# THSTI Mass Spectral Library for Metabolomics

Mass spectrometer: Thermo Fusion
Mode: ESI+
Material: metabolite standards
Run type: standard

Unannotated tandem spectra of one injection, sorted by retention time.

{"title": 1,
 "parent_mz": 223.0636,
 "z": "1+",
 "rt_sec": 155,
 "productMz": [66.0635, 82.8974, 103.0807, 147.1804, 151.1520, 194.9679, 218.1337],
 "rel": [84, 83, 88, 76, 73, 100, 82]}

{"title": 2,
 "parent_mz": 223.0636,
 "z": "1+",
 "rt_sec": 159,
 "productMz": [50.9307, 58.0044, 98.9463, 209.0129],
 "rel": [27, 26, 27, 100]}

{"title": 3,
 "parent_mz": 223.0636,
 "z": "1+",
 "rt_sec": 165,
 "productMz": [51.9798, 52.9703, 54.0011, 93.9094, 110.9808, 111.0906, 209.0132],
 "rel": [61, 59, 55, 57, 60, 59, 100]}

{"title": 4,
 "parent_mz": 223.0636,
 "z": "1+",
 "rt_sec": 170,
 "productMz": [54.0130, 62.9325, 81.0080, 209.0125],
 "rel": [68, 54, 70, 100]}

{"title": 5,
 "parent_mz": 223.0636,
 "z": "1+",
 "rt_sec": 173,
 "productMz": [55.0644, 80.0421, 122.0142, 209.0126],
 "rel": [40, 42, 47, 100]}

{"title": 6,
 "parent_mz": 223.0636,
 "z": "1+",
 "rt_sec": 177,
 "productMz": [52.3473, 65.4468, 69.8819, 81.2738, 88.7242, 127.5266, 157.1785, 173.5204, 184.2504, 209.0126],
 "rel": [17, 17, 17, 19, 20, 20, 19, 100, 19, 33]}

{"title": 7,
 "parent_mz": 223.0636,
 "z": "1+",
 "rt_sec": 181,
 "productMz": [94.9104, 102.9038, 151.8277, 209.0128],
 "rel": [42, 43, 41, 100]}

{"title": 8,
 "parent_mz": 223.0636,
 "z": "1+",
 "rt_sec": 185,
 "productMz": [51.9087, 65.0252, 69.9670, 81.0129, 111.0191, 128.9605, 209.0131],
 "rel": [50, 53, 46, 48, 47, 60, 100]}

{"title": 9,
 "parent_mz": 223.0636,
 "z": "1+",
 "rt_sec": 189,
 "productMz": [58.1805, 59.2895, 83.9613, 96.5280, 103.3502, 115.4216, 150.5149, 173.5229, 192.9667, 209.0131],
 "rel": [16, 17, 18, 18, 18, 17, 18, 100, 18, 29]}

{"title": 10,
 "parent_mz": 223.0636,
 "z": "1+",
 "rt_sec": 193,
 "productMz": [59.0227, 80.9023, 88.1158, 105.1451, 127.1267, 155.9753, 164.1442, 209.0134],
 "rel": [24, 23, 27, 26, 23, 29, 26, 100]}

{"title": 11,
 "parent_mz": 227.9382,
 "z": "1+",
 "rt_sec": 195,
 "productMz": [84.9604, 95.0862, 127.9803, 130.9832, 169.9344, 185.0419, 198.9801, 201.0197, 203.0522, 216.9908],
 "rel": [7, 11, 6, 5, 23, 19, 44, 12, 7, 100]}

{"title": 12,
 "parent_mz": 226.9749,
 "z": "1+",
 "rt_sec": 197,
 "productMz": [119.0518, 127.9804, 152.9755, 155.9758, 185.0417, 187.9522, 197.9985, 198.9802, 203.0529, 216.9908],
 "rel": [2, 12, 3, 3, 5, 2, 2, 50, 12, 100]}

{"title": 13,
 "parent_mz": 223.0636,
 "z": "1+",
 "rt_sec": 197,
 "productMz": [84.0382, 112.1364, 169.9523, 184.7908, 204.1682, 209.0125],
 "rel": [55, 58, 53, 65, 48, 100]}

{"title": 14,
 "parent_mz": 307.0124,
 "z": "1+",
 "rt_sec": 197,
 "productMz": [84.0451, 127.0510, 198.9803, 209.0022, 216.9906, 223.9767, 235.0023, 241.9879, 289.0035, 307.0124],
 "rel": [100, 3, 40, 2, 51, 3, 4, 8, 3, 21]}

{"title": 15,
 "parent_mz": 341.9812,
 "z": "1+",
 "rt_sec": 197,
 "productMz": [84.0452, 191.9513, 193.1541, 199.9891, 207.9939, 216.9462, 233.9505, 234.9569, 235.0055, 240.7434],
 "rel": [28, 8, 6, 14, 9, 59, 12, 100, 29, 6]}

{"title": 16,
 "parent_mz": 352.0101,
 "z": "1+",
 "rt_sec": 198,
 "productMz": [105.8523, 169.9781, 198.9813, 199.9880, 207.9929, 216.9925, 235.0041, 253.0167, 268.0265, 296.0226],
 "rel": [4, 7, 14, 100, 50, 24, 89, 5, 5, 5]}

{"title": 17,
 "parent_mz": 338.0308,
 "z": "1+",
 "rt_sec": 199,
 "productMz": [84.0449, 128.9881, 169.9785, 181.9782, 199.9881, 201.0195, 207.9932, 223.0057, 235.0041, 307.0123],
 "rel": [3, 5, 4, 2, 100, 2, 25, 6, 36, 10]}

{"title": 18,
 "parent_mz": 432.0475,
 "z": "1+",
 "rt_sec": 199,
 "productMz": [84.0452, 199.9891, 216.9920, 220.0802, 222.2246, 235.0040, 282.0198, 307.0126, 325.9383, 396.9134],
 "rel": [38, 6, 4, 3, 3, 23, 13, 100, 3, 4]}

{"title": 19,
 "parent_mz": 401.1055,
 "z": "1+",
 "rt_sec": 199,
 "productMz": [84.0452, 88.9906, 203.0526, 242.1513, 268.0811, 275.0627, 293.0732, 358.1195, 361.8991, 362.2114],
 "rel": [62, 5, 7, 6, 7, 44, 100, 5, 6, 6]}

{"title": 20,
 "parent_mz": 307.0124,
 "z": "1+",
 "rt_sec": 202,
 "productMz": [84.0452, 85.9187, 92.1146, 117.8736, 128.9462, 183.9549, 198.9804, 209.0024, 216.9910, 307.0151],
 "rel": [100, 3, 3, 3, 4, 3, 35, 5, 56, 19]}

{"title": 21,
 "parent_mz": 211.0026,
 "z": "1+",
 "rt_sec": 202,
 "productMz": [84.9600, 124.0036, 149.1530, 187.0593, 201.0186],
 "rel": [87, 12, 13, 11, 100]}

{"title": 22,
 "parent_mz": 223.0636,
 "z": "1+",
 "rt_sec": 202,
 "productMz": [53.7025, 59.4458, 90.1890, 101.2321, 104.1082, 114.3556, 119.9463, 156.7466, 173.5181, 173.5276],
 "rel": [18, 18, 19, 16, 17, 17, 16, 16, 87, 100]}

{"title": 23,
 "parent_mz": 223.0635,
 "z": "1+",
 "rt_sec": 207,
 "productMz": [54.0193, 55.0211, 99.8543, 114.1099, 160.0984, 186.8000, 209.0132],
 "rel": [23, 22, 24, 27, 33, 25, 100]}

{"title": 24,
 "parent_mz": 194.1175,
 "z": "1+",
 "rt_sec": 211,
 "productMz": [51.9221, 54.9905, 60.9883, 60.9900, 107.0501, 135.0443, 163.1043, 164.1447, 194.1188],
 "rel": [7, 7, 6, 7, 32, 100, 6, 8, 7]}

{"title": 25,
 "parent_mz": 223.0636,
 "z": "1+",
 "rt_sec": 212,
 "productMz": [62.9037, 130.1184, 141.1191, 149.0242, 149.1679, 209.0130],
 "rel": [71, 85, 72, 79, 71, 100]}

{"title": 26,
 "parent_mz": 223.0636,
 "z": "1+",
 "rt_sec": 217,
 "productMz": [57.5247, 71.4851, 86.3870, 132.7751, 167.5706, 173.5247, 187.7837, 204.2950, 209.0126, 213.6021],
 "rel": [9, 8, 7, 7, 9, 100, 7, 8, 15, 8]}

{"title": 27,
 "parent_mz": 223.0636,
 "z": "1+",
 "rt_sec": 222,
 "productMz": [71.0921, 73.3917, 83.5918, 130.7816, 173.5253, 189.6130, 211.0813, 215.4783, 218.0370],
 "rel": [14, 16, 15, 17, 100, 15, 16, 15, 18]}

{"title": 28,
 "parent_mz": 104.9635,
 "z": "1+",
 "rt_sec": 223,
 "productMz": [52.9998, 80.0164, 86.9933, 90.9483, 91.0582, 95.0165, 95.0499],
 "rel": [6, 5, 14, 6, 100, 7, 24]}

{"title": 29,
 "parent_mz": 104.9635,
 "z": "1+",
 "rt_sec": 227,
 "productMz": [56.9690, 60.0733, 81.0163, 86.9935, 91.0576, 95.0164, 95.0496],
 "rel": [5, 5, 6, 10, 100, 6, 15]}

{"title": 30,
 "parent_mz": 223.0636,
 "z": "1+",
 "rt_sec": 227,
 "productMz": [76.0197, 91.9562, 113.0520, 128.0284, 131.9880, 149.0240, 209.0128],
 "rel": [46, 45, 42, 48, 59, 58, 100]}

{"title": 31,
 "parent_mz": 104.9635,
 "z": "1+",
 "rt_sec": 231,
 "productMz": [54.0850, 86.9933, 90.9485, 91.0582, 95.0168, 95.0498],
 "rel": [5, 6, 7, 100, 7, 19]}

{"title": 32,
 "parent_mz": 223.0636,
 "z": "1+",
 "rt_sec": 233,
 "productMz": [57.8974, 175.8674, 202.1975, 209.0128],
 "rel": [91, 95, 100, 94]}

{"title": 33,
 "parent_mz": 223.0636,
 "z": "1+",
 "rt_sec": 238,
 "productMz": [137.0736, 189.8575, 192.1069, 209.0128],
 "rel": [85, 85, 88, 100]}

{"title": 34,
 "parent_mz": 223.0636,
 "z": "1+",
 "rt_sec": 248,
 "productMz": [61.2022, 65.7780, 75.8445, 76.3133, 83.6843, 111.0858, 134.9058, 137.7030, 173.5242, 201.3386],
 "rel": [7, 7, 7, 7, 8, 7, 7, 8, 100, 8]}

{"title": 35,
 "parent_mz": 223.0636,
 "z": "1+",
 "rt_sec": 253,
 "productMz": [84.0022, 91.0581, 91.9561, 138.8622],
 "rel": [66, 64, 100, 76]}

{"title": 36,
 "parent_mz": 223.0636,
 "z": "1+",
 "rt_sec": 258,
 "productMz": [112.1223, 121.0963, 131.0534, 145.9350, 166.9467, 169.9338],
 "rel": [93, 91, 84, 80, 96, 100]}

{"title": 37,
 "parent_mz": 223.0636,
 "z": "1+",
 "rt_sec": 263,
 "productMz": [64.9964, 127.0946, 147.1520, 155.0117, 180.8277, 209.0125],
 "rel": [70, 78, 83, 77, 76, 100]}

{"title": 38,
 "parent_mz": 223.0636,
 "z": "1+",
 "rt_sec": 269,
 "productMz": [59.3654, 79.6404, 99.3954, 138.7299, 173.5168, 173.5260, 173.6471, 182.0512, 203.4921, 209.0141],
 "rel": [12, 13, 11, 12, 23, 100, 11, 12, 11, 12]}

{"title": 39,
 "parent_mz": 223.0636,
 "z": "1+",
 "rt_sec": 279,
 "productMz": [60.0026, 68.9638, 91.9875, 122.1548, 132.0562, 149.0246, 191.1203],
 "rel": [81, 100, 73, 88, 75, 96, 72]}

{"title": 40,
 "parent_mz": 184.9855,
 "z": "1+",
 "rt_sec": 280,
 "productMz": [50.2147, 60.4079, 68.5348, 84.9604, 104.4331, 116.9729, 117.9805, 131.4361, 162.3965, 173.5244],
 "rel": [7, 6, 5, 7, 6, 14, 12, 6, 6, 100]}

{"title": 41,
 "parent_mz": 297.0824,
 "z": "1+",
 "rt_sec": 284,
 "productMz": [84.9604, 113.0695, 146.9500, 177.7859, 213.2161, 225.1851, 267.0012, 283.0323],
 "rel": [42, 46, 43, 40, 45, 51, 64, 100]}

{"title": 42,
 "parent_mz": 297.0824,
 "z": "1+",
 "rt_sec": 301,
 "productMz": [53.9608, 56.9239, 61.0237, 78.0747, 118.0461, 141.1109, 219.0202, 250.7478, 267.1115, 283.0326],
 "rel": [21, 27, 24, 23, 22, 26, 22, 22, 24, 100]}

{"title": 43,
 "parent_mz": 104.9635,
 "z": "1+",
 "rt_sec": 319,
 "productMz": [81.0009, 91.0582, 93.0374, 95.0167, 95.0498, 96.9928, 96.9960],
 "rel": [15, 100, 5, 18, 16, 4, 19]}

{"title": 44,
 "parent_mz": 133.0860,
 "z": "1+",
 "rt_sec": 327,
 "productMz": [86.9935, 105.0035, 105.0701, 115.0552, 116.0584, 117.0575, 118.0615, 123.0146, 130.0660, 131.0739],
 "rel": [60, 84, 29, 37, 5, 100, 6, 10, 12, 6]}

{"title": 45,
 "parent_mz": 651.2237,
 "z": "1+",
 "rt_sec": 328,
 "productMz": [188.0710, 217.0658, 243.0444, 261.0549, 279.0651, 316.0603, 386.1199, 402.1124, 430.1086, 447.1348],
 "rel": [14, 3, 16, 100, 24, 13, 4, 24, 16, 15]}

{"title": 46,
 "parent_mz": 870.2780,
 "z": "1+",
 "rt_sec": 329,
 "productMz": [117.0583, 130.0661, 214.0191, 258.0096, 277.0288, 333.0409, 372.1043, 388.0775, 446.0819, 463.1071],
 "rel": [13, 5, 15, 3, 4, 100, 22, 10, 4, 26]}

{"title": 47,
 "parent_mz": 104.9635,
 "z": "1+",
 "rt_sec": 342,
 "productMz": [81.0009, 88.0791, 90.9483, 91.0582, 93.0374, 94.0080, 95.0168, 95.0499, 96.9960],
 "rel": [9, 6, 6, 100, 9, 5, 27, 6, 19]}

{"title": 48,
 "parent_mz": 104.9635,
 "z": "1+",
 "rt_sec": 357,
 "productMz": [56.0803, 81.0008, 90.9483, 91.0576, 93.0372, 95.0166, 96.9960],
 "rel": [4, 15, 6, 100, 5, 17, 20]}

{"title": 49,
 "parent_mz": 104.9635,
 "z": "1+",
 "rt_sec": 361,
 "productMz": [55.0614, 66.0953, 81.0008, 91.0576, 91.8656, 93.0373, 95.0167, 95.0497, 96.9959],
 "rel": [4, 4, 6, 100, 4, 5, 21, 7, 22]}

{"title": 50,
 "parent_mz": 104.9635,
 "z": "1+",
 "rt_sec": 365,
 "productMz": [54.0437, 81.0008, 81.1007, 91.0582, 93.0372, 95.0166, 95.0496, 96.9958, 101.0660],
 "rel": [4, 8, 5, 100, 5, 15, 8, 13, 4]}

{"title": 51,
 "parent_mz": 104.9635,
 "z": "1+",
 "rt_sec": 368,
 "productMz": [65.9134, 77.0102, 81.0010, 90.9482, 91.0582, 93.0374, 95.0167, 95.0499, 96.9959],
 "rel": [5, 5, 21, 7, 100, 5, 22, 7, 20]}

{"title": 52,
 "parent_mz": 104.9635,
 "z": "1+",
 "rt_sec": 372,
 "productMz": [61.9562, 79.9832, 81.0008, 87.9750, 91.0576, 93.0372, 95.0167, 95.0498, 96.9960, 101.0560],
 "rel": [4, 4, 10, 4, 100, 8, 20, 6, 20, 5]}

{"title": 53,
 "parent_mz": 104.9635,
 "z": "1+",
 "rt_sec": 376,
 "productMz": [81.0008, 90.9485, 91.0576, 93.0373, 95.0165, 96.9960],
 "rel": [16, 8, 100, 9, 10, 19]}

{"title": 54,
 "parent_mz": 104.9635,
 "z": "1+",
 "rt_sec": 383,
 "productMz": [57.9623, 58.9642, 60.9426, 73.9602, 79.0215, 81.0008, 91.0582, 95.0168, 95.0499, 96.9959],
 "rel": [5, 5, 4, 5, 6, 15, 100, 22, 10, 11]}

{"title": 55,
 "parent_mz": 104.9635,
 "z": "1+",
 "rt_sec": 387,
 "productMz": [60.9362, 81.0008, 83.0179, 91.0576, 93.0372, 95.0137, 95.0167, 95.0499, 96.9961],
 "rel": [4, 6, 5, 100, 10, 5, 23, 10, 22]}

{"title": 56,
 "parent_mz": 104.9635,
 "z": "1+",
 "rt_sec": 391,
 "productMz": [76.9224, 81.0009, 88.1237, 91.0548, 91.0584, 93.0374, 95.0169, 95.0502, 96.9961],
 "rel": [5, 9, 6, 16, 100, 9, 23, 5, 10]}

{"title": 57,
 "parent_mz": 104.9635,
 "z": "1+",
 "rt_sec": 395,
 "productMz": [66.9582, 81.0008, 82.9781, 91.0576, 92.9822, 93.0373, 95.0165, 96.9959, 103.0548],
 "rel": [5, 11, 5, 100, 5, 11, 17, 21, 5]}

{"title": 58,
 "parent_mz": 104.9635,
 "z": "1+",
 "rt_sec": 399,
 "productMz": [54.0024, 68.8878, 81.0010, 91.0581, 93.0373, 95.0165, 95.0499, 96.9960],
 "rel": [5, 5, 10, 100, 15, 19, 6, 24]}

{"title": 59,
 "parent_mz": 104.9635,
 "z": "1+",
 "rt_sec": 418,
 "productMz": [63.9575, 72.0652, 81.0008, 91.0576, 93.0371, 95.0167, 95.0499, 96.9960],
 "rel": [6, 6, 13, 100, 9, 29, 9, 22]}

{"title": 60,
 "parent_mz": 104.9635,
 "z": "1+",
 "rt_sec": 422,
 "productMz": [55.0761, 81.0011, 91.0576, 93.0375, 95.0168, 95.0498, 96.9960],
 "rel": [5, 23, 100, 7, 27, 10, 25]}

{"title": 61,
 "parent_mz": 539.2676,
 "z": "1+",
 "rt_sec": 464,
 "productMz": [51.9390, 62.9164, 85.8795, 123.9077, 257.2617, 306.9371, 492.2556, 539.2723],
 "rel": [21, 23, 21, 23, 22, 24, 29, 100]}

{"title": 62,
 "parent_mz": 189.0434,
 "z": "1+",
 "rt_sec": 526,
 "productMz": [52.0815, 84.9604, 88.9495, 113.8717, 133.1302, 148.9406],
 "rel": [6, 100, 5, 6, 6, 7]}

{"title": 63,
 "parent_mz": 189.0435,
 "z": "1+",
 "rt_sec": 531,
 "productMz": [66.6257, 68.4887, 84.9600, 89.8267, 129.4492, 136.3716, 138.1253, 173.5177, 173.5271, 185.2508],
 "rel": [5, 5, 100, 5, 6, 6, 5, 26, 39, 6]}

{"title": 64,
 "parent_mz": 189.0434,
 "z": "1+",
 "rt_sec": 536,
 "productMz": [66.8882, 67.0851, 84.9605, 112.9186, 125.9075, 187.0054],
 "rel": [6, 5, 100, 5, 5, 5]}

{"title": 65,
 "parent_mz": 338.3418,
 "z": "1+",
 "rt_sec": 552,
 "productMz": [77.1070, 97.0655, 121.1021, 135.1182, 204.0399, 225.0449, 261.0819, 279.0906, 293.1074, 297.1017],
 "rel": [8, 5, 7, 5, 5, 11, 9, 100, 7, 49]}

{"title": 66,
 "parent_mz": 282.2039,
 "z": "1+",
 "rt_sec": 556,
 "productMz": [62.0243, 87.9088, 126.9393, 134.0924, 134.0975, 211.1363, 250.1779, 251.1826],
 "rel": [2, 2, 2, 3, 15, 3, 100, 4]}

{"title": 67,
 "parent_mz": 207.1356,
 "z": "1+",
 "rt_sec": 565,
 "productMz": [66.9368, 76.9013, 84.9599, 85.8768, 102.9710, 116.9725, 128.0528, 132.9595, 169.0669],
 "rel": [4, 3, 100, 4, 5, 7, 4, 5, 4]}

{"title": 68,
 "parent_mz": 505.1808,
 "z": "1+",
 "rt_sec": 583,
 "productMz": [90.9772, 437.1614, 437.1937, 438.1977],
 "rel": [2, 3, 100, 12]}

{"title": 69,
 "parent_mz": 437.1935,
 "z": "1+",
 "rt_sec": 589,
 "productMz": [90.9772, 142.0013, 193.7982, 297.3484, 303.1207, 316.2045, 376.1968, 383.7351, 428.7399, 437.1975],
 "rel": [3, 1, 2, 1, 16, 2, 2, 2, 2, 100]}

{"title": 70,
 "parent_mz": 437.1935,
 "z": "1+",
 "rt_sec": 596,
 "productMz": [90.9772, 103.9138, 176.0754, 303.1232, 340.2637, 437.1973],
 "rel": [8, 2, 2, 12, 2, 100]}

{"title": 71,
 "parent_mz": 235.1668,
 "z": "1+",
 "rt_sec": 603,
 "productMz": [84.9600, 123.0442, 163.0755, 179.1068, 180.1101, 235.1693],
 "rel": [9, 16, 2, 100, 4, 54]}

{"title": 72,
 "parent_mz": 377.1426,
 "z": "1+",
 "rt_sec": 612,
 "productMz": [62.9622, 70.9330, 76.0741, 79.8750, 95.1113, 200.8553, 214.9185, 232.9297, 235.0422],
 "rel": [24, 23, 26, 25, 26, 25, 33, 100, 29]}

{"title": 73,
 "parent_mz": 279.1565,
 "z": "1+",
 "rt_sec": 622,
 "productMz": [80.9486, 84.9604, 149.0235, 158.9279, 176.9397, 186.9240, 201.0480, 204.9348, 219.0571, 232.9301],
 "rel": [11, 23, 100, 21, 12, 13, 12, 13, 63, 13]}

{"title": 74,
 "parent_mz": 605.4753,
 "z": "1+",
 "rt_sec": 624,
 "productMz": [90.9773, 95.0861, 104.0047, 127.1127, 195.0165, 243.1285, 383.3181, 417.1454, 439.3833, 580.6397],
 "rel": [25, 26, 20, 74, 17, 18, 100, 21, 19, 19]}

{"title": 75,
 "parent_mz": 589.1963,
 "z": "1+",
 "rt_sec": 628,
 "productMz": [50.9652, 90.9774, 138.1638, 163.1374, 178.8342, 220.9362, 242.7793, 365.1349, 562.6935, 589.1971],
 "rel": [4, 8, 5, 5, 4, 5, 5, 4, 5, 100]}

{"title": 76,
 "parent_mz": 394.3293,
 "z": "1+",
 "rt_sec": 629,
 "productMz": [70.0766, 90.9773, 195.8434, 322.2541],
 "rel": [86, 100, 82, 85]}

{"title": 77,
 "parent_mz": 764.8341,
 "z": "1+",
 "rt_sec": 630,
 "productMz": [58.9879, 90.9774, 158.9653, 220.9347, 226.9529, 288.9221, 444.6748, 644.9349],
 "rel": [3, 19, 6, 29, 6, 100, 3, 4]}

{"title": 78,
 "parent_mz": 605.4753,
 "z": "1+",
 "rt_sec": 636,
 "productMz": [59.9305, 90.9773, 95.0861, 109.1018, 127.1124, 183.1753, 383.3184, 405.2981, 439.3815, 514.4122],
 "rel": [48, 67, 54, 100, 72, 77, 64, 47, 64, 49]}

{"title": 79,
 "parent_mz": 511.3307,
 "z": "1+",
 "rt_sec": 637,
 "productMz": [90.9768, 185.0120, 203.0228, 217.0385, 220.9349, 221.0335, 325.1686, 343.1796, 344.1824, 361.1896],
 "rel": [11, 31, 100, 8, 4, 33, 26, 87, 3, 9]}

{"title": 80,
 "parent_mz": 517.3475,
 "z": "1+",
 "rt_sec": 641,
 "productMz": [90.9774, 158.9652, 265.1108, 308.2877, 309.2055, 393.0614, 434.0881, 449.3601, 450.3670],
 "rel": [16, 6, 3, 3, 8, 4, 4, 100, 5]}

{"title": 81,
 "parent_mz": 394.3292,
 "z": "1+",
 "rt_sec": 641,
 "productMz": [85.9205, 134.0975, 232.9305, 299.3577, 322.2533, 323.1796, 357.1070, 383.9242, 385.0712, 392.4391],
 "rel": [52, 63, 100, 53, 64, 50, 54, 81, 60, 54]}

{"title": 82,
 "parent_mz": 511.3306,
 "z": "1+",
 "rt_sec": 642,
 "productMz": [90.9768, 185.0121, 203.0228, 217.0389, 221.0334, 325.1687, 343.1793, 344.1826, 357.1945, 361.1902],
 "rel": [4, 30, 100, 7, 26, 19, 80, 5, 7, 8]}

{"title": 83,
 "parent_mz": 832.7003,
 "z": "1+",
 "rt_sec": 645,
 "productMz": [90.9775, 220.9359, 288.9223, 291.2246, 360.3239, 361.3295, 406.3299, 407.3345, 449.3626, 552.4726],
 "rel": [3, 7, 32, 2, 100, 7, 53, 3, 6, 2]}

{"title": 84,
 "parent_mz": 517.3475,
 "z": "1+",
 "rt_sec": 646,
 "productMz": [90.9775, 134.8587, 309.2049, 332.1936, 449.3604, 450.3673],
 "rel": [17, 3, 11, 3, 100, 5]}

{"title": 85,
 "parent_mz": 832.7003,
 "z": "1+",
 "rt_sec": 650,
 "productMz": [90.9777, 216.8102, 220.9357, 288.9222, 360.3239, 361.3287, 406.3298, 493.1420, 680.0403, 787.3812],
 "rel": [5, 4, 8, 41, 100, 7, 49, 5, 5, 5]}

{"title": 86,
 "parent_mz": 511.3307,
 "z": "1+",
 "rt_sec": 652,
 "productMz": [90.9774, 185.0122, 203.0228, 217.0397, 221.0334, 325.1688, 343.1795, 344.1830, 357.1971, 361.1931],
 "rel": [10, 31, 100, 8, 27, 25, 72, 7, 5, 11]}

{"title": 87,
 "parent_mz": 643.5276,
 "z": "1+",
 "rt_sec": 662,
 "productMz": [54.9779, 76.0419, 90.9774, 643.5297],
 "rel": [20, 26, 100, 80]}

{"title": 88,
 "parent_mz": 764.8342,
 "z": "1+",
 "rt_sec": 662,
 "productMz": [68.0004, 87.8716, 90.9775, 92.9364, 147.1604, 158.9650, 220.9346, 288.9223, 383.6714],
 "rel": [4, 4, 20, 4, 3, 8, 44, 100, 4]}

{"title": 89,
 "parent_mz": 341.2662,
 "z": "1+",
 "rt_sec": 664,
 "productMz": [80.9485, 88.0765, 90.9774, 101.8926, 102.0919, 131.9479, 192.0910, 210.9044, 291.9843, 341.2663],
 "rel": [5, 25, 28, 4, 9, 4, 4, 5, 4, 100]}

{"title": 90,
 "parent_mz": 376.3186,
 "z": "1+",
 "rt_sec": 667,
 "productMz": [63.0500, 111.1114, 131.9035, 134.1514, 226.8434, 232.9299, 258.8543, 360.8407, 368.8633, 376.3208],
 "rel": [49, 46, 47, 46, 51, 100, 45, 54, 46, 70]}

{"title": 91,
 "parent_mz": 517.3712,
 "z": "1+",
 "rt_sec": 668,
 "productMz": [51.0179, 90.9774, 177.0895, 306.1286, 449.3647, 517.3716],
 "rel": [1, 2, 1, 1, 2, 100]}

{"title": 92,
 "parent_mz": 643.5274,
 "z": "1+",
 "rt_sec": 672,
 "productMz": [61.0300, 79.0121, 90.9773, 161.9531, 220.9359, 235.2551, 433.3347, 433.4823, 458.2583, 537.7731],
 "rel": [29, 27, 100, 27, 44, 27, 29, 29, 30, 32]}

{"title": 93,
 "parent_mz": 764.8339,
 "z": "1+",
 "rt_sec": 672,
 "productMz": [90.9774, 158.9655, 215.0059, 220.9348, 226.9527, 288.9220, 291.2470, 440.4776, 467.3346, 570.7617],
 "rel": [18, 4, 4, 40, 6, 100, 3, 4, 3, 4]}

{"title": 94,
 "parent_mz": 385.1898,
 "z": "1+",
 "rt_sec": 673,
 "productMz": [109.0974, 109.1018, 153.9806, 185.0134, 199.0295, 203.0241, 217.0385, 231.0555, 235.0509, 294.9919],
 "rel": [6, 6, 6, 22, 25, 12, 100, 10, 33, 6]}

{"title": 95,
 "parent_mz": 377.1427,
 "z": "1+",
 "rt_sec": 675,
 "productMz": [61.0458, 96.0931, 114.0311, 186.9242, 192.0426, 214.9195, 232.9298, 241.1804, 266.7982],
 "rel": [23, 23, 23, 27, 22, 35, 100, 22, 22]}

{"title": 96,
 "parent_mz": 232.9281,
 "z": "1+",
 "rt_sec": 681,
 "productMz": [60.9936, 76.0006, 84.9599, 178.0484],
 "rel": [14, 14, 100, 14]}

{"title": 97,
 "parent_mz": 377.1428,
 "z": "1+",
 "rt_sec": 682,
 "productMz": [77.0663, 174.9945, 187.1926, 191.2070, 201.0121, 232.9290, 250.9400, 349.9417],
 "rel": [35, 31, 30, 30, 34, 100, 37, 29]}

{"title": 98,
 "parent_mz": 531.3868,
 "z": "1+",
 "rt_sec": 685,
 "productMz": [59.0426, 61.0173, 141.8635, 238.8608, 384.1120, 448.8927, 517.8124, 531.3872],
 "rel": [4, 1, 1, 1, 1, 1, 1, 100]}

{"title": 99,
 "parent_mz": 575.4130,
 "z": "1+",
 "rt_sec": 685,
 "productMz": [63.9344, 90.9772, 220.9360, 249.2305, 293.1434, 372.9357, 408.8793, 497.2816, 525.1299, 575.4135],
 "rel": [4, 2, 1, 1, 1, 1, 1, 1, 1, 100]}

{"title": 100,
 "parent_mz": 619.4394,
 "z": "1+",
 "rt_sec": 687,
 "productMz": [66.0651, 90.9771, 170.1816, 183.9771, 220.9351, 288.9229, 327.2268, 357.1456, 417.9390, 619.4401],
 "rel": [1, 6, 2, 2, 9, 3, 2, 2, 2, 100]}

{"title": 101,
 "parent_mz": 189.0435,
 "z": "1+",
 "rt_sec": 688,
 "productMz": [67.0049, 74.0810, 84.9600, 92.9503, 102.9710, 145.0665, 152.1602],
 "rel": [4, 5, 100, 10, 8, 4, 5]}

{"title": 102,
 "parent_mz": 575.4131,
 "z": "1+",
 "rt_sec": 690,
 "productMz": [63.9345, 90.9772, 97.9072, 175.1033, 223.9526, 293.1442, 311.7757, 432.4279, 545.4285, 575.4138],
 "rel": [3, 1, 1, 1, 1, 3, 1, 1, 1, 100]}

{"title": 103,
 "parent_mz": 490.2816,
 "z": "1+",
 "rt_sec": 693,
 "productMz": [72.0089, 74.8732, 90.9774, 132.0596, 151.0032, 230.9592, 234.9330, 332.1361, 360.3268, 383.9225],
 "rel": [47, 57, 100, 51, 52, 54, 53, 52, 97, 57]}

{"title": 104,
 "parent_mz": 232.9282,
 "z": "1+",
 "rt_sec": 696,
 "productMz": [57.0325, 66.0321, 71.0166, 84.9580, 84.9605, 113.8960, 189.0753, 210.8807],
 "rel": [18, 14, 15, 16, 100, 14, 18, 15]}

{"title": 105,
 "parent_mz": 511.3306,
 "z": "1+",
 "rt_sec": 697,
 "productMz": [90.9775, 185.0136, 203.0228, 220.9359, 221.0340, 270.2067, 343.1799, 361.1944, 383.9431, 384.0035],
 "rel": [31, 34, 100, 8, 13, 6, 90, 7, 6, 7]}

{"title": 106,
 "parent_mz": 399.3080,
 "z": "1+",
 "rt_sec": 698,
 "productMz": [80.9489, 107.1235, 228.7758, 277.8633, 314.2174, 395.7816, 399.3082],
 "rel": [8, 8, 8, 10, 8, 8, 100]}

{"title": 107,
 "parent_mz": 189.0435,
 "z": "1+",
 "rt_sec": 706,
 "productMz": [84.9604, 102.9712, 103.0072, 131.0291],
 "rel": [100, 6, 4, 4]}

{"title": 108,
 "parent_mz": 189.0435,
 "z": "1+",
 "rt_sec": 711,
 "productMz": [71.9676, 78.2164, 84.9605, 102.9711, 173.5212],
 "rel": [5, 5, 100, 11, 42]}

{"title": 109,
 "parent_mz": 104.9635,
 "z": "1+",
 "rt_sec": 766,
 "productMz": [77.1027, 81.0008, 90.9485, 91.0582, 95.0166, 96.9958, 99.0937],
 "rel": [6, 10, 29, 100, 12, 13, 6]}

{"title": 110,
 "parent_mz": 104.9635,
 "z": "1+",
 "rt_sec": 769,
 "productMz": [55.9523, 73.0478, 81.0009, 90.9486, 91.0581, 93.0374, 95.0166, 96.9956],
 "rel": [6, 6, 13, 32, 100, 6, 23, 7]}

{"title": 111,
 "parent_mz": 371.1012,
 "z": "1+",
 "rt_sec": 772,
 "productMz": [52.0261, 55.9402, 61.0469, 91.0580, 147.1260, 155.1030, 212.2479, 222.8266, 285.0120, 347.7395],
 "rel": [22, 24, 28, 48, 23, 23, 27, 28, 100, 25]}

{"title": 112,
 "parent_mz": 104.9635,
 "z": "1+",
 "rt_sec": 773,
 "productMz": [53.9387, 66.9982, 90.9480, 91.0582, 93.0373, 95.0167, 95.0500, 96.9960],
 "rel": [4, 4, 32, 100, 6, 22, 6, 20]}

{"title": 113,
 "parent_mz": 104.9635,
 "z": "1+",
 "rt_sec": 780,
 "productMz": [70.0262, 76.0409, 81.0008, 90.9485, 91.0576, 93.0372, 95.0168, 96.9960, 97.9314],
 "rel": [4, 4, 9, 31, 100, 9, 24, 23, 4]}

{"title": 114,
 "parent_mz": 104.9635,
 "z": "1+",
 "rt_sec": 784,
 "productMz": [74.9678, 81.0008, 90.9485, 91.0582, 93.0372, 95.0166, 96.9959],
 "rel": [5, 8, 30, 100, 11, 18, 25]}

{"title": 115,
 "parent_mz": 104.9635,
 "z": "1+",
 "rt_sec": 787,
 "productMz": [75.0068, 81.0009, 90.9485, 91.0576, 93.0372, 95.0166, 95.0498, 96.9960],
 "rel": [5, 10, 30, 100, 9, 17, 5, 21]}

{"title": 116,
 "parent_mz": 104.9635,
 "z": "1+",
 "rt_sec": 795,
 "productMz": [56.9040, 81.0008, 90.9485, 91.0576, 93.0373, 95.0167, 95.0499, 96.9961],
 "rel": [4, 8, 37, 100, 6, 23, 10, 22]}

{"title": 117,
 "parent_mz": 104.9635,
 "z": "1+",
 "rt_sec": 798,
 "productMz": [58.9503, 81.0008, 85.0206, 90.9485, 91.0582, 93.0372, 95.0167, 95.0497, 96.9959, 104.9643],
 "rel": [4, 14, 5, 43, 100, 8, 24, 6, 18, 4]}

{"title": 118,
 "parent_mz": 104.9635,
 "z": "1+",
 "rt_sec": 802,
 "productMz": [71.9387, 81.0010, 90.9485, 91.0582, 93.0373, 95.0168, 95.0498, 96.9960],
 "rel": [4, 18, 29, 100, 4, 25, 6, 19]}
